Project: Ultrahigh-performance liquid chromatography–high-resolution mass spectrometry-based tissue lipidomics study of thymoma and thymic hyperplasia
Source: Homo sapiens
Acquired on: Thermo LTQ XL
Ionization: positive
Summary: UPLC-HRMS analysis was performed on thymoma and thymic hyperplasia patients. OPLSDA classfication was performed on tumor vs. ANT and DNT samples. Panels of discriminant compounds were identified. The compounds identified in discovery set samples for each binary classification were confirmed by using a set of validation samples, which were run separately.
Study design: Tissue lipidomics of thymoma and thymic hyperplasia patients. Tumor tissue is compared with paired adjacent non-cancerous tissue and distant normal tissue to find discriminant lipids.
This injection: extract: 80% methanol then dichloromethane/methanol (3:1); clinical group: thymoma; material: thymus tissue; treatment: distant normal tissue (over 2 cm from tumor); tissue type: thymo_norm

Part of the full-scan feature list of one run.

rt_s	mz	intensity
1037	603.494	1.5e4
1037	931.878	1.2e4
1037	196.737	8.1e3
1037	198.712	7.7e3
1037	196.897	7.4e3
1037	903.599	6.8e3
1038	907.768	5.5e4
1038	855.740	3.8e4
1038	283.741	2.9e4
1038	198.698	1.9e4
1038	528.305	1.5e4
1038	198.693	1.3e4
1038	577.485	1.1e4
1038	1154.940	9.3e3
1038	872.718	8.5e3
1038	943.843	7.8e3
1038	897.771	6.9e3
1039	882.756	4.7e4
1039	933.854	3.8e4
1039	1128.925	2.8e4
1039	858.789	2.8e4
1039	903.785	2.0e4
1039	520.338	1.6e4
1039	869.882	1.1e4
1039	784.750	1.1e4
1039	871.714	9.4e3
1039	603.455	7.2e3
1039	946.843	6.4e3
1039	933.785	5.2e3
1040	724.525	5.3e4
1040	750.540	2.0e4
1040	832.773	1.9e4
1040	852.820	1.8e4
1040	947.842	7.3e3
1043	726.541	2.7e4
1043	860.805	1.5e4
1043	982.876	1.0e4
1043	829.723	9.1e3
1043	198.699	9.1e3
1043	808.773	6.6e3
1044	700.526	7.9e4
1044	944.860	2.9e4
1044	895.769	8.6e3
1044	102.095	5.5e3
1044	429.294	4.7e3
1045	834.789	1.1e4
1045	942.845	7.1e3
1045	869.753	5.7e3
1045	504.305	5.0e3
1047	857.755	1.9e4
1047	873.729	5.9e3
1048	908.862	5.3e3
1049	100.650	5.0e4
1049	526.290	1.0e4
1050	935.800	7.0e3
1051	103.653	7.9e4
1051	103.429	4.8e4
1051	103.540	2.9e4
1051	530.321	1.3e4
1051	984.892	8.5e3
1051	822.787	5.4e3
1052	103.764	4.2e4
1052	879.847	1.0e4
1052	905.776	9.4e3
1052	226.211	7.5e3
1052	522.352	6.7e3
1052	1104.925	5.2e3
1053	909.784	4.8e4
1053	100.873	2.5e4
1053	925.757	1.6e4
1053	905.866	1.2e4
1053	1130.941	8.7e3
1053	988.923	5.7e3
1053	936.802	5.5e3
1053	429.288	5.2e3
1053	496.337	4.9e3
1054	883.769	2.7e4
1054	904.875	2.5e4
1054	904.781	1.8e4
1054	899.742	7.7e3
1054	932.900	7.3e3
1054	794.803	6.0e3
1054	151.096	5.8e3
1055	860.804	1.3e4
1055	186.043	6.7e3
1056	752.556	4.1e4
1057	480.306	5.6e4
1057	786.766	2.0e4
1058	702.541	2.5e4
1059	728.557	5.4e4
1059	918.844	3.7e4
1059	946.876	2.2e4
1059	867.817	1.8e4
1059	862.820	1.1e4
1059	888.833	4.8e3
1060	892.830	6.9e4
1060	836.804	9.1e3
1061	920.861	2.3e4
1063	885.785	1.2e4
1063	100.986	1.2e4
1063	806.792	5.5e3
1066	986.908	1.0e4
1067	960.892	5.5e4
1067	103.653	1.1e4
1067	196.810	6.3e3
1068	100.762	3.6e4
1068	100.874	2.0e4
1068	103.877	1.5e4
1069	911.799	1.2e4
1069	937.883	6.1e3
1072	480.306	1.8e4
1072	730.571	9.1e3
